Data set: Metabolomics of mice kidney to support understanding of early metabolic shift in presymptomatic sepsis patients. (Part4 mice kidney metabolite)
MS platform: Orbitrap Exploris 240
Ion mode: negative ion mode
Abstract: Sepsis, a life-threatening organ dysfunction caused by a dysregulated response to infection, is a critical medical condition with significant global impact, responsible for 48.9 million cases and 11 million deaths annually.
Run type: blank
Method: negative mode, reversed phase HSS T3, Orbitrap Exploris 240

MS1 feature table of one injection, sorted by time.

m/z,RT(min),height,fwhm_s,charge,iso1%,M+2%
159.897,6.61,1.0e5,58,-,-,-
200.859,6.61,5.7e4,9,-,-,-
241.914,6.61,5.6e4,9,-,-,-
125.899,6.61,5.4e4,106,-,-,-
295.881,6.61,4.6e4,76,-,-,-
83.931,6.61,4.5e4,6,-,-,-
120.908,6.61,4.2e4,7,-,-,-
136.892,6.61,3.9e4,9,-,-,-
183.856,6.61,3.0e4,6,-,-,-
303.926,6.62,3.0e4,14,-,-,-
195.837,6.63,3.1e4,22,-,-,-
102.934,6.64,5.3e4,9,-,-,-
179.903,6.64,2.6e4,33,-,-,-
524.775,6.66,3.6e4,63,-,-,-
227.901,6.66,2.6e4,69,-,-,-
195.855,6.67,3.1e4,47,-,-,-
159.066,6.67,3.1e4,4,-,-,-
216.864,6.68,5.8e4,42,-,-,-
222.985,6.68,2.7e4,81,-,-,-
235.858,6.69,9.2e4,57,-,-,-
186.853,6.69,3.3e4,47,-,-,-
153.869,6.69,2.7e4,9,-,-,-
184.856,6.70,5.6e4,51,-,-,-
279.866,6.70,4.2e4,39,-,-,-
187.842,6.70,3.8e4,9,-,-,-
456.788,6.70,2.4e4,22,-,-,-
214.867,6.72,1.0e5,49,-,-,-
220.814,6.72,4.8e4,43,-,-,-
193.858,6.73,6.3e4,47,-,-,-
193.839,6.73,6.0e4,51,-,-,-
178.880,6.74,6.1e4,90,-,-,-
331.906,6.74,5.5e4,4,-,-,-
102.933,6.74,5.3e4,3,-,-,-
191.843,6.74,4.5e4,51,-,-,-
341.935,6.74,3.6e4,6,-,-,-
225.008,6.74,3.4e4,6,-,-,-
218.868,6.74,2.7e4,15,-,-,-
159.878,6.74,2.5e4,45,-,-,-
184.879,6.74,2.4e4,40,-,-,-
207.012,6.75,5.3e4,3,-,-,-
256.867,6.75,3.5e4,31,-,-,-
121.030,6.76,6.0e4,5,-,-,-
232.840,6.76,3.0e4,50,-,-,-
121.905,6.77,1.1e5,5,-,-,-
241.914,6.77,8.7e4,2,-,-,-
191.860,6.77,7.7e4,47,-,-,-
145.924,6.77,7.4e4,4,-,-,-
176.875,6.77,6.2e4,3,-,-,-
219.951,6.77,6.1e4,18,-,-,-
183.856,6.77,4.9e4,3,-,-,-
199.851,6.77,4.0e4,10,-,-,-
136.892,6.77,4.0e4,4,-,-,-
222.841,6.77,3.6e4,6,-,-,-
410.812,6.77,2.9e4,36,-,-,-
174.952,6.77,2.8e4,10,-,-,-
143.932,6.77,2.6e4,73,-,-,-
131.944,6.77,2.4e4,15,-,-,-
394.904,6.78,2.7e4,5,-,-,-
271.065,6.82,7.0e4,3,-,-,-
226.892,6.82,6.8e4,55,-,-,-
190.933,6.82,2.6e4,8,-,-,-
233.861,6.83,1.4e5,70,-,-,-
245.887,6.83,6.3e4,64,-,-,-
367.013,6.83,4.1e4,3,-,-,-
87.925,6.83,2.5e4,7,-,-,-
331.036,6.84,4.3e4,3,-,-,-
236.979,6.85,6.5e4,5,-,-,-
573.789,6.85,2.6e4,5,-,-,-
102.934,6.86,5.8e4,8,-,-,-
136.984,6.86,2.7e4,92,-,-,-
195.874,6.87,6.1e4,41,-,-,-
325.833,6.87,4.8e4,67,-,-,-
130.875,6.87,3.1e4,25,-,-,-
252.881,6.87,2.6e4,41,-,-,-
248.887,6.89,1.2e5,84,-,-,-
151.884,6.89,4.9e4,37,-,-,-
289.141,6.90,1.1e5,3,-,-,-
243.135,6.90,6.8e4,3,-,-,-
270.971,6.90,4.7e4,57,-,-,-
220.896,6.90,4.7e4,13,-,-,-
198.114,6.90,3.2e4,3,-,-,-
357.128,6.91,9.1e4,3,-,-,-
92.920,6.91,6.3e4,41,-,-,-
316.801,6.93,7.4e4,44,-,-,-
210.867,6.93,5.6e4,53,-,-,-
250.884,6.93,4.3e4,18,-,-,-
216.883,6.93,3.4e4,21,-,-,-
353.849,6.93,2.6e4,23,-,-,-
134.915,6.93,2.4e4,15,-,-,-
102.934,6.94,4.5e4,4,-,-,-
274.166,6.94,4.1e4,3,-,-,-
94.917,6.94,2.8e4,22,-,-,-
586.818,6.94,2.6e4,7,-,-,-
261.900,6.94,2.6e4,13,-,-,-
519.779,6.94,2.4e4,8,-,-,-
384.175,6.95,1.1e5,3,-,-,-
179.903,6.95,2.9e4,31,-,-,-
299.825,6.95,2.4e4,6,-,-,-
214.926,6.95,2.4e4,67,-,-,-
103.977,6.97,3.0e4,19,-,-,-
